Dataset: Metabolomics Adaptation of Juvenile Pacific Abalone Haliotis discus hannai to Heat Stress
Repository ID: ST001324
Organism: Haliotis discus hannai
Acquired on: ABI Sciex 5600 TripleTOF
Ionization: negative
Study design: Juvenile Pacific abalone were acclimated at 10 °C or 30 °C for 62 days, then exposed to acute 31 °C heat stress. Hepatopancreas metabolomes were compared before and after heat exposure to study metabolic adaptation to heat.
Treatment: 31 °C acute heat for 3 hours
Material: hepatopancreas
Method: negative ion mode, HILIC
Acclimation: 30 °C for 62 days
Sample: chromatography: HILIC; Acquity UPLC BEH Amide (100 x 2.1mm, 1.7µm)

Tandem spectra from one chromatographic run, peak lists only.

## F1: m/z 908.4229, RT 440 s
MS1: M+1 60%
123.9824:285 162.0520:285 201.1349:285 224.1056:285 228.1015:285 240.0918:285 259.1405:333 290.0800:285 303.1756:333 311.1529:285 321.0820:285 322.0547:285 335.1633:285 359.1440:285 367.0515:285 425.1480:285 536.5145:285 543.0706:285 550.2399:285 619.3252:333 663.2369:333 728.1519:285 754.8034:285 756.1592:285 768.0576:285 774.2742:285 776.0427:285 778.6052:285 780.2687:285 788.0841:285 794.6545:285 807.9329:285 817.3994:285 823.3404:285 890.3838:999 905.4803:333

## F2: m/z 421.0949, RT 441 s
61.9912:500 78.9193:250 80.9180:214 96.9589:250 109.0498:250 112.0477:214 114.9988:214 117.0225:214 122.0759:214 129.0209:214 154.0440:250 159.0161:214 162.0500:214 174.9966:250 180.1142:214 198.0356:214 200.0539:250 210.0953:214 220.0176:500 222.0254:999 228.0609:214 232.9424:214 237.9471:214 239.0822:214 260.9940:214 263.0937:214 270.1704:214 274.0998:214 282.9082:214 285.8254:214 297.1785:214 313.0667:214 334.1244:214 340.2115:214 358.1961:250 377.2304:250

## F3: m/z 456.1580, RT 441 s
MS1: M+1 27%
59.0149:333 72.9950:333 80.9673:285 85.0267:666 94.0312:285 95.0122:285 96.9631:285 98.0190:285 99.0107:285 100.0257:285 101.0176:333 113.0182:333 115.0019:333 138.0156:333 182.0146:999 189.0450:666 207.0530:666 249.0646:999 260.0708:285 269.0996:285 273.0190:666 282.0225:285 289.0752:285 291.0282:333 298.0343:285 300.0318:333 319.1079:285 321.1042:285 337.1004:285 338.0609:285 340.0353:333 350.1195:333 351.0826:333 353.2107:666 394.2813:333 438.2573:333

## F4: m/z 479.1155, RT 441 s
85.0319:200 87.0078:400 113.0301:400 128.0347:599 146.0420:200 153.0740:200 157.0111:200 171.0777:200 175.0264:200 179.0295:200 193.0404:200 194.0336:200 198.1246:200 216.9993:200 249.0579:200 296.0385:200 299.0079:171 303.0749:171 307.1448:171 314.0571:171 317.0002:171 317.7287:171 321.1269:171 328.8995:171 332.1084:171 340.8806:171 351.0404:200 352.9070:171 353.0760:171 357.1118:200 358.9039:171 369.1433:999 413.1303:200 435.1092:400 435.2235:200 442.9504:200

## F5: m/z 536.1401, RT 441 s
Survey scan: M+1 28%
128.0347:250 170.0389:250 177.0625:250 197.0579:250 226.0788:250 240.0981:250 254.0908:250 272.0887:500 288.0630:500 305.0623:250 306.0645:250 323.1043:250 332.0725:500 341.0960:500 344.0351:214 345.0838:214 351.1115:214 355.0540:214 357.1144:214 361.0636:214 369.1325:214 373.0741:250 377.1104:214 378.1016:250 380.1237:214 383.1023:250 407.0687:500 422.9655:214 426.1594:250 433.1094:250 435.1238:250 452.1307:250 470.1581:999 484.0567:250 502.1082:250 518.1012:500

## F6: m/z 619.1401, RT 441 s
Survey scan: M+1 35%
72.9962:285 78.9205:285 96.9672:285 115.0094:333 137.9809:285 143.0515:285 164.0419:285 170.0426:285 209.0943:285 214.0224:285 218.0086:285 229.1402:285 236.0714:285 254.0863:285 312.0530:333 330.0653:999 461.9910:285 464.1138:285 468.9856:285 470.1428:333 471.1581:285 473.2040:285 474.1246:285 477.0514:285 481.2349:285 486.2265:285 514.1870:285 536.1071:333 537.0283:333 539.1505:333 541.0512:285 555.4898:285 556.3712:333 556.9580:285 583.0932:333 601.2067:666

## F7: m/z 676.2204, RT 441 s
119.0332:999 171.0079:500 172.0201:500 228.0672:428 251.0512:428 275.0406:428 276.0903:428 356.2333:428 372.0515:500 394.1502:999 438.1190:999 455.0878:500 473.1062:999 500.2238:428 517.9988:428 526.1031:428 539.0200:428 552.0901:428 557.1670:428 580.8422:428 589.2787:428 596.1315:428 596.3855:500 597.1716:428 600.1459:428 613.4038:428 614.1419:428 615.3649:428 616.0658:428 616.2053:428 616.4460:428 619.1356:500 625.8323:428 631.1522:428 632.1799:428 636.1577:500

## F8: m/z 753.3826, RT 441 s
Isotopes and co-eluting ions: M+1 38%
61.9879:428 85.0306:428 125.0219:428 146.0420:428 176.0262:428 198.9999:428 248.9958:428 249.1599:428 300.0659:428 323.1018:428 360.0710:428 372.0542:428 394.1223:428 400.9927:428 407.0659:428 423.1823:428 427.0766:428 430.0265:428 438.0837:428 489.0660:428 490.0050:428 501.2678:428 532.3522:428 541.4337:428 553.2662:428 564.5920:428 568.1874:428 583.3749:500 593.2289:428 595.3975:428 599.6571:428 603.2000:428 606.2791:428 624.2935:500 636.7037:428 676.2266:999

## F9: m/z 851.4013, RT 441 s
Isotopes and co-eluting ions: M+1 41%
59.0139:428 304.0078:428 315.0391:428 336.1361:428 346.1811:428 347.0340:428 348.2707:428 348.8584:428 629.2330:428 639.9524:428 644.1292:428 647.2324:428 668.0256:428 668.3053:428 704.2889:500 705.2551:428 708.0009:428 709.0033:428 709.1829:428 722.3153:500 745.2579:428 747.1043:428 748.6147:428 750.3190:428 753.3438:500 771.2419:428 789.4211:428 791.3135:428 796.0803:428 807.1253:428 807.3289:500 808.2476:428 808.4114:428 810.1304:428 833.2240:999 848.7017:500

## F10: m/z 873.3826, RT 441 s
323.0285:65 325.1688:65 341.1142:65 359.0370:65 367.2557:65 368.0937:75 371.0817:65 392.1551:65 421.2274:65 426.1710:65 482.5058:65 503.1637:65 506.1375:65 510.1575:65 531.9989:65 561.1646:65 564.2081:65 601.0999:65 621.2389:65 641.9483:65 761.0468:65 773.2999:65 775.2903:65 785.2964:65 793.2360:65 794.1743:65 795.9891:65 799.3429:65 807.2930:65 813.1892:65 820.3300:65 829.2534:75 831.0552:65 848.7181:75 851.3731:999 855.4127:75

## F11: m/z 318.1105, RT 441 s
61.9901:999 82.0368:285 87.0104:285 98.0301:285 98.9730:285 102.0584:333 124.0104:333 126.0216:285 128.0379:285 138.0255:285 141.0650:333 142.1018:285 145.0620:285 146.0505:333 149.0342:285 150.0155:285 153.0375:285 159.0692:285 167.0523:666 171.0299:285 185.0531:285 199.1089:285 211.0353:285 220.1531:285 221.1237:285 223.1617:666 223.8172:333 224.0906:333 224.8844:285 225.2828:285 225.9266:666 227.8911:333 228.0714:333 238.1639:285 239.0713:333 254.9472:333

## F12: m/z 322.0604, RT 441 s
61.9901:176 63.9988:88 67.0300:75 78.9592:999 86.0274:75 87.0078:75 96.9714:351 102.0272:75 120.0334:75 129.1039:75 131.0319:75 138.9814:263 145.0519:75 146.0369:75 156.0756:75 160.0562:75 162.9726:75 164.0598:75 177.0082:75 180.0519:75 197.1348:75 200.0459:75 201.9806:75 278.1724:75 279.0403:75

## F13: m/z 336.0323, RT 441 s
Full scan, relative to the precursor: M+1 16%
45.9958:110 61.9890:548 66.0419:94 72.0161:94 73.9719:94 78.9617:219 79.9588:110 80.9673:329 87.0091:219 96.9714:329 106.9802:110 112.0373:94 115.0064:94 117.0225:110 120.0057:94 122.9734:94 124.0041:999 125.0690:110 126.0216:94 128.0315:94 136.0071:110 137.1255:94 138.9765:219 143.0801:94 146.0420:94 166.0204:329 202.0065:110 214.1128:94 216.0893:94 218.0023:94 220.0217:110 227.0263:94 243.0204:110 257.9222:110 273.1513:219 317.8890:110

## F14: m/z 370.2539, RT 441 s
41.9971:106 61.9890:106 78.9629:106 83.0492:999 98.9534:106 100.0763:106 108.0454:106 110.9896:123 113.0212:106 114.0258:106 114.9988:123 116.0092:106 122.9781:106 124.0041:106 126.0563:106 127.0380:123 130.0493:123 131.0384:106 132.0393:106 138.9715:106 142.0482:106 158.0217:106 173.0076:106 199.0692:106 199.1823:123 200.9593:106 207.1582:106 224.1768:246 225.1479:123 226.0576:106 227.0518:106 238.1032:106 243.1738:369 308.2392:369 352.1813:123 353.2080:492

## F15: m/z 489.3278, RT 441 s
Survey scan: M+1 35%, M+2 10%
59.0128:428 61.9879:999 72.9865:428 87.0012:428 110.9777:428 112.0120:428 113.0227:428 140.0587:428 154.0388:500 165.0603:428 166.0621:999 171.0391:428 183.0113:428 200.0519:999 211.1517:428 229.0062:428 240.1438:500 241.1269:428 273.0677:428 281.0792:428 295.2073:428 297.1833:428 313.0741:428 313.1835:428 323.0133:428 325.2093:428 329.2156:428 346.9423:428 353.0865:428 358.1189:428 363.0744:428 384.1206:428 388.0610:428 426.3014:999 445.2039:500 471.1671:999

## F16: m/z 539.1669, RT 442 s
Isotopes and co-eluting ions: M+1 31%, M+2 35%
89.0302:135 97.0309:135 100.0440:135 101.0233:629 115.0094:157 119.0393:135 122.9828:135 143.0297:157 161.0498:471 179.0596:999 221.0778:157 281.0840:157 292.1008:157 304.0665:157 323.0840:157 341.1063:314 383.1242:471 414.1106:135 418.9490:135 423.1649:135 424.1483:157 430.9565:157 431.4555:135 432.9689:135 438.1719:135 440.2688:135 443.0361:135 446.0999:135 447.7101:135 448.9449:135 450.1338:135 456.8942:135 459.1288:157 471.1305:157 503.1636:157 505.1230:157

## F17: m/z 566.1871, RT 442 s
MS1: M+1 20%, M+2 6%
45.9939:20 61.9879:999 101.0219:20 135.0272:20 272.0886:20 304.0493:20

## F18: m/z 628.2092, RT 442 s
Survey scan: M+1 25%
59.0128:28 61.9901:99 79.9601:99 122.9766:33 124.0057:999 252.9608:28 257.0045:28 258.1096:28 259.0180:28 266.0836:28 271.0395:28 288.0725:28 394.1250:33 469.9264:28 472.9961:28 497.1764:28 512.1972:33 516.0496:28 516.2603:28 518.2131:28 522.1875:28 524.1837:28 525.2460:28 525.7582:28 531.0721:28 538.1262:28 544.2527:28 546.5271:28 547.1810:28 549.1914:28 566.1491:66 566.6942:28 567.3501:28 568.0198:28 568.2308:28 577.9600:28

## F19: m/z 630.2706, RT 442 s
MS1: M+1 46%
61.9901:428 96.9659:428 115.0064:428 122.9734:428 124.0073:999 126.0042:500 128.0442:428 132.0312:428 145.9758:428 186.0389:428 200.0042:428 260.0866:500 386.1670:500 468.1490:500 483.0986:428 483.2036:500 499.1807:500 500.2079:428 501.2142:500 503.0533:428 507.9950:428 510.0939:428 510.9735:500 513.9798:428 516.2507:428 519.1220:428 524.0903:428 534.1240:428 539.1308:428 541.2996:428 549.1815:428 556.2683:428 567.3735:500 586.2362:500 612.1687:500 628.2744:500

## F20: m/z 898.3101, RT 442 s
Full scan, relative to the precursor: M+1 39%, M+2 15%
306.0841:428 322.1400:428 325.0294:428 340.0741:428 341.1037:428 349.0474:428 531.1207:500 567.3936:500 630.2415:500 713.6357:428 721.2618:428 736.2314:500 739.2468:428 754.5746:428 778.1179:428 778.7178:428 780.2519:428 790.6731:428 798.7747:428 810.3303:428 815.5953:428 820.9780:428 832.8669:428 836.0008:428 836.3462:428 842.2209:428 844.1592:428 849.0005:428 854.2662:999 857.3701:428 859.7048:428 868.3505:428 874.0497:428 880.1052:428 880.3179:500 895.5268:500

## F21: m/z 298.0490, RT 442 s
78.9592:999 79.9538:214 83.0518:250 96.9714:500 113.0346:214 114.0229:250 124.0073:214 136.0055:214 149.0102:214 150.0189:214 151.1191:214 168.0382:214 169.0362:214 177.9743:214 178.9806:214 253.9922:214 279.8742:214

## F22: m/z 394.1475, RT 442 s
61.9890:500 72.0066:428 78.9567:999 94.0257:428 96.9603:500 99.0079:500 109.0410:428 110.0264:428 113.0256:428 115.0064:428 122.9641:500 139.0195:428 140.9849:428 142.0515:428 145.0620:428 152.0274:428 154.0388:428 156.0739:428 162.0429:428 171.0722:428 173.1185:428 174.9501:428 226.1168:999 236.0282:428 239.0735:428 243.0423:428 244.0336:428 246.0905:428 254.0370:500 256.0861:428 263.0070:428 271.0719:999 274.0276:428 275.0918:428 307.0955:500 356.2120:500

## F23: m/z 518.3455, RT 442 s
61.9879:999 89.0183:214 96.9562:214 119.0332:214 122.0604:214 122.9703:214 127.0380:214 147.0269:214 154.9943:214 157.0163:214 175.0226:214 178.0380:214 183.0779:214 203.9948:214 208.0714:214 219.0889:214 224.0632:214 282.0248:214 283.9491:214 342.0153:250 345.1907:214 359.9962:214 362.0603:214 368.6924:214 374.1986:214 381.1299:214 383.1215:214 386.2139:500 402.0430:214 413.1588:214 415.0777:214 416.0603:214 431.1578:214 455.2976:749 474.2255:250 500.1891:250

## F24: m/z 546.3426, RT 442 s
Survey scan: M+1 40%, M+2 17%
61.9879:396 101.0204:68 259.0067:58 262.0302:58 272.0793:58 283.2510:58 284.1410:58 300.1316:58 324.9382:68 326.0538:68 431.1754:58 436.1122:68 441.1834:58 456.1136:58 460.1803:58 460.3220:58 464.1046:58 468.3132:58 472.1956:58 481.8238:58 482.2650:58 483.1326:68 483.3179:999 483.4539:58 483.8804:68 484.1432:68 486.0560:68 493.6575:58 498.1922:58 500.1608:58 502.1554:68 506.1690:58 506.6181:58 511.1450:68 528.0807:68 528.1906:135

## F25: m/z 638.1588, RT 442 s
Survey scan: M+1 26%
61.9945:333 113.0227:285 133.9841:285 143.0397:285 161.0498:285 174.0368:285 209.0882:285 266.1501:285 267.1460:285 282.0295:333 282.1452:285 300.0415:999 304.0543:285 311.1748:285 337.0797:333 355.0459:333 483.3117:999 488.1961:285 496.3120:285 500.0854:285 501.1293:285 505.9225:285 507.2003:285 512.0795:285 537.2301:285 542.1304:333 546.1001:285 546.3365:285 549.6064:285 550.2029:285 552.4401:285 552.9852:285 553.1703:285 558.1824:666 575.1357:666 620.2339:333

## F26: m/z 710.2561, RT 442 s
126.9050:286 206.0109:286 209.0171:286 233.0603:286 248.0432:286 257.1509:286 310.0528:333 325.1738:286 326.0741:286 328.0539:286 335.1526:286 339.2013:286 351.0772:286 356.1033:286 357.9859:286 389.1664:286 415.1865:286 567.9997:286 573.1591:333 582.1128:286 590.0874:286 591.1632:286 592.0622:286 594.2492:286 601.1480:286 602.2166:286 608.2252:286 609.1613:333 620.1815:286 628.0667:286 638.1121:333 647.7328:286 651.0777:286 663.3083:286 674.1779:666 692.2017:999

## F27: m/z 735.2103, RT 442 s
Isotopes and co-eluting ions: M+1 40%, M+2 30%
78.9542:171 134.0492:171 143.9876:171 151.9945:171 154.0510:171 175.0412:171 283.0925:171 301.0428:171 309.1627:171 313.0293:171 328.0055:171 371.0005:171 376.1203:200 392.0910:171 393.1380:200 469.0342:171 483.1295:171 537.6732:171 540.1754:171 544.6200:171 589.0365:171 591.1769:171 597.2025:171 606.1960:171 610.1815:171 625.6635:171 643.0524:171 653.1232:171 653.2489:171 654.8482:171 655.2151:999 655.7332:171 660.4449:171 692.1980:200 710.2273:400 710.4745:200

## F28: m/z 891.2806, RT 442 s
104.9147:285 169.0124:285 218.0438:285 245.0400:285 250.9421:285 282.2372:285 320.9305:285 345.0863:285 387.1231:333 400.0842:285 478.1200:285 487.9043:285 495.0948:285 511.1514:285 518.0308:285 521.0641:285 522.0334:285 549.0762:285 655.1935:333 735.0612:333 735.1832:999 766.4955:285 770.9919:333 778.0317:285 778.9335:285 792.6462:285 793.2595:285 803.1695:285 806.1592:285 831.2049:285 837.3463:285 839.7717:285 842.7227:285 847.3265:285 848.2431:285 888.4714:333

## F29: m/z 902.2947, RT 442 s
71.0143:856 154.0457:856 175.0226:856 312.0753:856 368.0883:856 387.0623:856 396.0720:856 399.0898:856 474.0541:856 502.0388:856 517.0588:856 528.0710:856 538.0871:856 549.1552:856 580.1445:856 586.8693:856 616.0692:856 629.2329:856 652.2256:856 672.1434:856 690.9821:856 697.1575:856 790.0054:856 795.3270:856 795.6877:856 812.1234:856 812.3116:856 814.2354:856 821.7956:856 828.8445:856 839.3278:999 842.2495:999 884.1580:999 891.2424:999 891.3431:999 899.4084:999

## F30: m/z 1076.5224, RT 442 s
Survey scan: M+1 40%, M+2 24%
227.0835:285 242.9919:285 296.7740:285 400.1011:285 474.0603:285 487.0355:285 501.4880:285 601.0274:285 616.0797:285 619.1774:285 676.1863:285 706.3190:285 725.0825:285 754.6827:285 765.1539:285 782.2276:285 791.1434:285 814.3436:285 822.8877:285 893.1649:285 895.4175:285 902.2512:999 912.2407:285 928.0556:285 939.9824:285 957.0302:285 957.3824:333 957.7129:285 975.4336:285 976.3072:285 996.3707:285 997.0007:285 1014.0410:285 1016.3111:333 1032.4130:333 1058.4071:333

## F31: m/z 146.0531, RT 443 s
61.9890:999 102.0542:999 118.0479:999

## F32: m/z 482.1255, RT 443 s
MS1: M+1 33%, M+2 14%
79.9538:171 128.0395:400 143.0482:400 145.0671:200 160.0242:200 171.0648:171 175.0152:171 179.0445:171 197.0618:200 210.0953:200 222.0379:200 254.0841:400 262.0029:171 270.0202:171 271.0002:171 272.0886:400 278.9323:171 288.0654:200 294.0278:171 297.1275:171 303.1018:171 304.0689:400 306.0768:999 313.1686:171 316.1225:171 317.9867:171 318.1371:171 340.1026:171 347.0496:171 352.8463:171 362.1191:171 366.0985:200 370.0807:171 378.0688:171 382.0385:171 464.0774:200

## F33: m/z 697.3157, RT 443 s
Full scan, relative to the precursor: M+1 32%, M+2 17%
150.0602:214 170.0480:214 174.0294:214 179.0596:250 193.0326:500 297.0549:250 300.0293:250 321.0689:250 325.1891:500 326.1731:250 339.0745:250 339.1935:250 389.1442:250 445.1535:250 521.1379:250 529.1567:250 533.2214:500 541.0936:214 542.1761:214 545.3187:214 548.9938:214 551.2054:214 552.2089:214 576.9874:250 577.1596:214 578.1898:214 593.0303:214 596.2172:250 609.2029:500 615.3055:214 622.1428:500 635.2363:214 637.0582:214 638.1902:214 653.2525:999 679.1385:250

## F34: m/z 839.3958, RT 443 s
175.0208:285 229.0402:285 254.0258:285 309.1429:285 312.1796:285 321.1143:285 325.1612:285 326.1324:285 335.1603:285 339.1573:285 389.1525:285 391.0399:285 402.1557:285 407.0062:333 618.2756:333 631.2438:333 653.2525:333 675.2839:666 681.4807:285 697.1279:333 697.2837:999 697.4470:333 699.0809:285 711.4713:285 716.7174:285 717.2894:285 719.0217:285 720.0433:285 723.5470:285 751.2545:285 759.7020:285 779.4670:285 792.3178:333 795.3508:666 799.2513:333 821.2397:333

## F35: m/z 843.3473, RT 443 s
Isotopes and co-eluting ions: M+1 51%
61.9846:171 141.0133:171 173.0112:171 257.0946:171 286.0463:171 301.0428:171 305.0843:171 308.0542:171 326.1527:171 327.0340:200 339.0098:200 396.1167:200 497.1514:999 622.2024:200 675.2255:200 682.1705:171 689.0810:171 713.6583:171 720.9825:171 721.8545:171 723.1728:171 733.3515:171 742.2454:171 746.9774:171 756.6799:171 757.2405:171 765.0839:171 766.0210:171 767.1376:171 768.8162:171 780.5581:171 783.0296:200 783.2066:171 783.3442:171 784.0131:171 839.3278:400

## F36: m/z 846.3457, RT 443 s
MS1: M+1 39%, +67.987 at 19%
61.9890:285 464.8012:285 476.0359:285 482.4316:285 488.1247:285 492.1007:285 495.0354:285 643.2057:999 713.1516:285 714.0788:285 717.7787:285 718.2231:285 722.9158:285 726.0818:285 745.2386:285 748.0878:285 755.1846:285 755.6597:285 758.2618:285 763.9959:285 764.1202:285 770.6096:285 772.2568:285 783.1594:285 783.4229:285 784.2295:285 787.1562:333 792.8203:285 793.1725:285 798.3339:285 802.2657:285 825.2355:333 828.2580:333 843.2286:333 843.3387:333 843.6449:333

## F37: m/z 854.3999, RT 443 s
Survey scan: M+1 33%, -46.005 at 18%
88.0108:124 160.0206:124 173.0926:124 179.0596:124 187.0966:124 203.0645:124 204.0811:124 261.1143:124 281.1004:124 281.2842:124 298.0391:124 311.1748:124 325.1232:124 350.0695:290 371.0356:124 592.2297:999 678.1500:124 678.2672:124 682.7139:124 694.4219:124 700.8246:124 712.5850:124 716.9432:124 729.2852:124 733.7245:124 734.1319:124 753.3205:124 756.1465:124 764.2095:124 774.1910:145 781.2767:124 785.3397:124 794.0513:124 810.2543:145 836.2933:145 846.2797:723

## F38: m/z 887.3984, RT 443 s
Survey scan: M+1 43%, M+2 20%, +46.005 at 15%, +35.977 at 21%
87.0078:428 233.0689:500 324.0269:428 341.1349:428 359.0583:428 383.1022:500 393.1687:428 398.1414:428 399.0786:428 462.2325:428 517.0557:500 518.0020:500 592.2503:500 654.2693:999 698.2823:999 725.2679:428 729.2776:428 736.7081:428 737.9330:428 739.1703:428 749.3222:428 790.7956:428 791.0960:428 809.1666:428 813.8424:428 823.3151:428 824.5373:428 827.9871:428 836.2242:428 836.9763:428 843.1552:428 844.9189:428 846.3206:428 854.1471:500 854.3730:999 869.3571:500

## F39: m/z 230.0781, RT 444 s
69.0329:333 78.9580:333 80.0569:285 80.9167:285 82.0330:285 83.0505:285 96.9728:285 98.0316:333 100.0749:285 102.0528:999 113.0287:285 114.0919:285 130.0894:333 146.0403:333 168.1440:333 186.0869:285 223.1660:666 223.7962:333 223.9791:333 224.1727:333 224.9034:285 225.9309:333 226.1380:666 226.7449:285 226.8719:285 227.7405:285 227.8827:333

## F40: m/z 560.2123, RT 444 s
59.0160:250 60.0232:214 61.9890:500 91.0169:214 113.0227:214 115.0049:214 145.0638:214 158.0040:214 179.0502:214 200.0659:250 203.1066:214 218.0086:214 280.0413:214 297.1591:214 300.0464:214 301.0526:214 303.0798:214 309.0293:214 316.0876:214 340.1364:250 355.1546:214 413.1704:250 453.2041:214 461.2422:214 462.1118:214 480.1627:250 481.1578:214 481.3058:214 496.1587:214 496.3340:214 497.3239:250 499.4007:214 507.1719:214 516.1168:250 542.2222:749 560.2097:999
